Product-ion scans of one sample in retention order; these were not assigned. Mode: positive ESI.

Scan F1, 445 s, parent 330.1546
strong (>30%): 186.0432 268.2220 269.3219 270.2429 271.2509 311.1547 312.2591 313.2406
medium (5-30%): 145.1282 207.1517 238.2294 258.1425 274.2215 288.8511

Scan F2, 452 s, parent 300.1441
strong (>30%): 90.0687 254.3126 264.2047 282.3352 283.1466
medium (5-30%): 127.9398 178.1095 199.1660 199.9321 204.1012 236.8810 240.1579 245.2004 255.8271

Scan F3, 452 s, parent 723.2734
strong (>30%): 311.0000 367.0623 437.1405
medium (5-30%): 189.0311 245.0937 381.0781 423.1254 611.1492 667.2112
weak (<5%): 133.0858 184.0730 248.9843 301.1553 723.2644

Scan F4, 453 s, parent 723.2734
strong (>30%): 667.1838
medium (5-30%): 367.0356 423.0837 437.1265 611.1477 705.4665 706.4905
weak (<5%): 245.0384 310.9686 665.2853 668.2684 679.5637

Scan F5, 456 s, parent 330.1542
strong (>30%): 186.1202 268.3256 270.2421 312.2983 313.1714
medium (5-30%): 83.1175 101.0144 117.1235 145.1334 211.2107 269.2516 274.1558 281.2855 311.3451

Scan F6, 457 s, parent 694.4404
strong (>30%): 636.3813 662.4031
medium (5-30%): 184.0218 441.0655 574.3924 609.2078 630.4984 634.4217 635.3340 651.5101 658.2778 676.3317 677.4010 685.9768

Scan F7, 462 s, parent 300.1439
strong (>30%): 90.0050 268.1706 282.1369 283.2054
medium (5-30%): 81.0520 95.0359 109.0303 168.0113 187.0696 239.2948 240.2288 241.0356 257.2637 286.3516

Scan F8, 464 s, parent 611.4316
strong (>30%): 184.0643 355.1184 356.0168 551.1365 553.2802 555.1849 568.7830 593.2673
medium (5-30%): 473.3020 526.6049 546.0825 552.4869 575.1578 594.5184

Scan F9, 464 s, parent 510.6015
strong (>30%): 163.1169 164.1231 191.0898 192.0958 193.1018 210.1288
medium (5-30%): 133.0842 162.1107 255.2322
weak (<5%): 134.0904 150.0855 192.1174 209.1224 211.1329

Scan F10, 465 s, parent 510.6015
strong (>30%): 192.0927 210.1348 493.4109
medium (5-30%): 163.0951 191.0810 193.0746 209.1563
weak (<5%): 150.0942 162.0936 164.1882 211.1326 255.2238 462.6679 490.5888

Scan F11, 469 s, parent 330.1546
strong (>30%): 330.1524
medium (5-30%): 186.1270 268.2419 269.1879 270.1920 274.0604 311.3108 312.3055 313.2254
weak (<5%): 145.0650 180.0339 220.0968 254.1210 258.1241

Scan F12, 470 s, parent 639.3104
strong (>30%): 527.1865 583.2491
medium (5-30%): 394.0898 395.0919 526.1840 582.2462 639.3121
weak (<5%): 337.0237 338.0274 339.0288 393.0869 470.1199 471.1234 525.1796

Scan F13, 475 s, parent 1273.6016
strong (>30%): 525.1785 581.2429
medium (5-30%): 393.0854 637.3050
weak (<5%): 190.9175 255.0311 309.9482 310.0346 337.0247 359.1809 526.1607 600.1649 662.4707 1031.8406

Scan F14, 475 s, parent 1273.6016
strong (>30%): 581.1968 637.2476
medium (5-30%): 525.1411
weak (<5%): 469.0482 637.9412

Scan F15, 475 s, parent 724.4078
strong (>30%): 638.4027
medium (5-30%): 378.7963 406.3002 581.1951 656.7297 659.5287 665.6619 666.7064 675.5665 689.4109 690.5892 705.5112 706.3811 707.5673

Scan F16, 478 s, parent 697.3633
strong (>30%): 637.2560
medium (5-30%): 638.3867 659.1938 660.4027 688.4153
weak (<5%): 640.6155 654.4062 661.4002 667.0452 680.5867

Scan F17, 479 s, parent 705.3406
strong (>30%): 637.4772 677.4684 686.1931 696.7984
medium (5-30%): 184.1029 505.5998 644.4728 645.5715 649.2448 658.6924 659.3186 662.3647 675.3264 684.8121

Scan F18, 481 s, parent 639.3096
strong (>30%): 583.2484
medium (5-30%): 394.0894 395.0912 526.1836 527.1863 582.2454 639.3114
weak (<5%): 337.0236 338.0267 339.0292 393.0862 470.1210 471.1229 525.1765

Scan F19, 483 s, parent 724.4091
strong (>30%): 724.4137
medium (5-30%): 518.1958 638.3604 664.6009 665.5726 666.4481 667.2092 674.9392 675.5472 688.4271 689.4362 690.5308 706.4659 707.5611

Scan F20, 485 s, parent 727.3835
strong (>30%): 369.1821 613.2688 669.3311
medium (5-30%): 557.2056 670.3356
weak (<5%): 103.0135 155.2015 283.1128 313.1166 362.2979 507.3369 544.5535 614.2891 727.3766

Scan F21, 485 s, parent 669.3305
strong (>30%): 313.1204 369.1830 557.2078 613.2701 669.3326
medium (5-30%): 181.0263 245.0942 283.1098 370.1864 558.2103 614.2739
weak (<5%): 314.1241 383.1986 501.1449

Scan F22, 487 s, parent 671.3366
strong (>30%): 369.1825 370.1858 371.1882 558.2097 559.2120 614.2720 615.2754 671.3385
medium (5-30%): 181.0260 283.1095 313.1198 314.1235 315.1256 557.2068

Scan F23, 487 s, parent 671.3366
strong (>30%): 613.7366 614.3591 615.1693
medium (5-30%): 370.2198 558.2551
weak (<5%): 369.2176 371.2095 557.2664 559.2252

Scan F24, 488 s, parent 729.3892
strong (>30%): 670.3517
medium (5-30%): 669.3344 671.3044

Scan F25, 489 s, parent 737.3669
strong (>30%): 369.1823 557.2064 613.2683 669.3309
medium (5-30%): 181.0260 283.1091 313.1197
weak (<5%): 189.0308 227.0471 245.0937 339.1711 353.1872 383.1978 501.1433

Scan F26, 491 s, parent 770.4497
strong (>30%): 669.3088
weak (<5%): 670.3576 671.4158 740.7147

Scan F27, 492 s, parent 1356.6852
strong (>30%): 671.4447 687.3708 688.7471 691.3427 692.3454 776.3599 778.1100 1028.8088 1074.9058 1150.3535 1240.9581 1272.5289 1311.9384
medium (5-30%): 859.1791

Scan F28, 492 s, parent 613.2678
strong (>30%): 181.0265 313.1206 369.1833 557.2083 613.2709
medium (5-30%): 189.0316 227.0475 245.0944 283.1101 314.1243 327.1365 370.1868 501.1452 558.2109

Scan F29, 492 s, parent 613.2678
strong (>30%): 369.4252 557.4058
medium (5-30%): 556.8047
weak (<5%): 312.9643 501.2679

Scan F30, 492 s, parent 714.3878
strong (>30%): 369.1828 613.2692 669.3317
medium (5-30%): 313.1200 557.2072
weak (<5%): 181.0262 245.0939 283.1095 339.1724 353.1883 383.1985 614.2852 670.3424

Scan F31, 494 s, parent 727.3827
strong (>30%): 369.1817 613.2683 669.3297
medium (5-30%): 267.7412 396.2656 557.2061
weak (<5%): 159.1068 218.7598 223.8111 278.3373 459.9801 536.7993 592.6479

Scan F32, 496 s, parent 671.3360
strong (>30%): 369.1823 370.1857 371.1880 558.2098 559.2117 614.2721 615.2755 671.3383
medium (5-30%): 181.0259 283.1090 313.1197 314.1234 315.1255 557.2059

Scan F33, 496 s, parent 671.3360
strong (>30%): 614.4258 615.2880
medium (5-30%): 370.2260 558.2491 613.5249
weak (<5%): 369.2199 371.2209 557.2289 559.2479

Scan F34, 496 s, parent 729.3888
strong (>30%): 670.3820 671.3622
medium (5-30%): 669.3777

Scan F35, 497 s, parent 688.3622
strong (>30%): 126.9653 133.0845 147.9823 167.8543 184.0740 219.7952 230.0797 286.0097 297.7022 347.0140 353.9763 407.2009 538.4372 561.3970

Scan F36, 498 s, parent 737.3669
strong (>30%): 369.1824 557.2065 613.2684 669.3309
medium (5-30%): 181.0257 283.1092 313.1198
weak (<5%): 189.0302 227.0462 245.0932 339.1719 353.1867 383.1985 501.1427

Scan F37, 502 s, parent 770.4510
strong (>30%): 669.3779
medium (5-30%): 423.2460 552.2455 610.2126 645.6740 680.3576 685.3401 702.3218 710.3365 711.3379 712.4675 738.3181 752.3606 753.3544

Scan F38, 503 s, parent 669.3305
strong (>30%): 369.1825 557.2067 613.2687 669.3313
medium (5-30%): 181.0260 245.0939 283.1093 313.1198
weak (<5%): 189.0313 227.0469 339.1723 353.1878 383.1979 501.1447

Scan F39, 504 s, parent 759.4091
strong (>30%): 401.2089
medium (5-30%): 241.0625 245.0939 402.2122 701.3587 702.3619
weak (<5%): 189.0310 297.1245 301.1564 315.1353 345.1462 371.1982 645.2965 693.3153

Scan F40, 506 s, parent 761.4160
strong (>30%): 401.2084 402.2118 403.2144
medium (5-30%): 189.0302 241.0625 242.0665 245.0937 246.0960 693.3159 694.3217 695.3194 702.3575 703.3659
weak (<5%): 301.1570

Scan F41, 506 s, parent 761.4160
strong (>30%): 702.3976
medium (5-30%): 701.6957 703.3051

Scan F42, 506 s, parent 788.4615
strong (>30%): 401.2085
medium (5-30%): 241.0631 245.0936 701.3569
weak (<5%): 189.0311 297.1209 301.1562 313.1167 345.1472 371.1993 546.0120 591.7578 695.3154 722.3450

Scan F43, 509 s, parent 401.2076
strong (>30%): 189.0629 245.0741
medium (5-30%): 241.1325 345.1275
weak (<5%): 301.1194

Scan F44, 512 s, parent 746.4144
strong (>30%): 401.2087
medium (5-30%): 189.0311 241.0625 245.0938 701.3585
weak (<5%): 297.1251 301.1562 315.1358 345.1458 371.1981 402.2122

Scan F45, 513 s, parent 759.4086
strong (>30%): 401.2083
medium (5-30%): 189.0306 241.0619 245.0932 701.3565
weak (<5%): 114.8655 217.1693 301.1566 315.1355 345.1456 371.1978 406.9173 410.3592 459.2197

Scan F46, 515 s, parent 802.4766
strong (>30%): 701.2964 739.2719
medium (5-30%): 709.2343 742.2751
weak (<5%): 283.1892 699.8722 703.4113 712.3761 740.1862 741.3437 744.4193 770.4869 785.4636

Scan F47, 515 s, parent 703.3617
strong (>30%): 245.0937 401.2086 402.2119 403.2146
medium (5-30%): 189.0310 190.0345 241.0624 242.0659 246.0968 247.0991
weak (<5%): 243.0670 301.1563 302.1594 703.3618

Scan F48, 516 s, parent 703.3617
strong (>30%): 401.2760 402.1849 403.1320
medium (5-30%): 646.3087
weak (<5%): 189.0508 241.0795 242.1165 245.0705 246.1087 371.1981 372.2036 645.3098 647.3046

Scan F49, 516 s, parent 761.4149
strong (>30%): 401.2086 402.2113
medium (5-30%): 189.0319 241.0617 242.0660 245.0928 246.0967 403.2145 693.3179 694.3215 695.3206 702.3562 703.3725
weak (<5%): 314.6647

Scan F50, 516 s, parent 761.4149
strong (>30%): 702.3588 703.3127
medium (5-30%): 701.3870

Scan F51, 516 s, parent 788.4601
strong (>30%): 401.2084
medium (5-30%): 241.0628 245.0936 701.3606
weak (<5%): 134.8595 148.9413 177.8112 215.1946 314.8073 414.4885 454.4252 576.0672 674.7880 741.1627

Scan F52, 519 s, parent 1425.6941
strong (>30%): 723.3634 724.3687 725.3326

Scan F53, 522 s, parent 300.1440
strong (>30%): 100.1312 227.1531 282.2165 283.2822
medium (5-30%): 95.0098 159.1823 186.1415 211.2651 256.1214 258.1317 258.7924 268.2891 272.3241
weak (<5%): 241.0342

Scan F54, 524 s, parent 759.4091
strong (>30%): 401.2086
medium (5-30%): 241.0622 245.0936 701.3564
weak (<5%): 189.0307 250.7705 301.1566 315.1361 345.1408 371.1997 509.3545 551.4839 691.3140 747.9752

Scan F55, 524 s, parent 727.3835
strong (>30%): 239.0313 369.1817 427.1878 613.2695 669.3311
medium (5-30%): 165.9149 371.1265 428.1913 557.2065 558.2116 614.2753 615.2006 670.3347 671.2801

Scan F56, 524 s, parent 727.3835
strong (>30%): 427.1793 669.3687 671.3102
medium (5-30%): 668.7177 670.3210 672.2973 727.3854
weak (<5%): 428.2818 467.5308 613.2753 651.7646 661.3075 691.4019 709.5298

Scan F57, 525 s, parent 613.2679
strong (>30%): 313.1199 557.2070 613.2690
medium (5-30%): 181.0261 227.0470 245.0939 283.1095 369.1826 501.1443
weak (<5%): 189.0312 239.0471 257.0575 297.1255 327.1359

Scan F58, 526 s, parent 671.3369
strong (>30%): 369.1826 370.1859 371.1883 558.2098 559.2119 614.2722 615.2756 671.3389
medium (5-30%): 181.0261 283.1092 313.1198 314.1235 557.2068 613.2675

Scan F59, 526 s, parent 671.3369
strong (>30%): 614.4323 615.2639
medium (5-30%): 370.2221 558.2714 613.6937
weak (<5%): 369.2306 371.2216 557.2618 559.2390

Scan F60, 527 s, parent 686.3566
strong (>30%): 669.4327
medium (5-30%): 459.3937 627.4395 630.4866 668.2803
weak (<5%): 468.2991 469.4331 495.3970 520.8717 562.4052 613.5416 628.3287 642.6551 653.0439

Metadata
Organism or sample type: Homo sapiens
Acquired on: LTQ Velos ETD
Clinical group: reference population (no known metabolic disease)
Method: lipidomics LC-MS/MS positive mode
Material: cerebrospinal fluid
Project: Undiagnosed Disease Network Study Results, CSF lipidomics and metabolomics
